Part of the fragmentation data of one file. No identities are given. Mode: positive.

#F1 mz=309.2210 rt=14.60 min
55.055 100
57.034 32
67.055 74
69.071 91
79.055 42
81.071 88
83.086 54
91.055 42
93.070 45
95.050 39
95.086 77
97.065 14
97.102 24
105.070 66
107.086 28
109.102 39
119.086 47
121.101 69
123.117 15
131.086 24
133.101 31
135.117 16
142.078 14
143.085 26
145.101 37
157.101 34
159.117 30
169.100 14
171.116 21
173.132 17
183.117 13
187.148 13
209.132 13
211.148 16
291.208 13
309.216 32

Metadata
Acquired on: Q Exactive Orbitrap
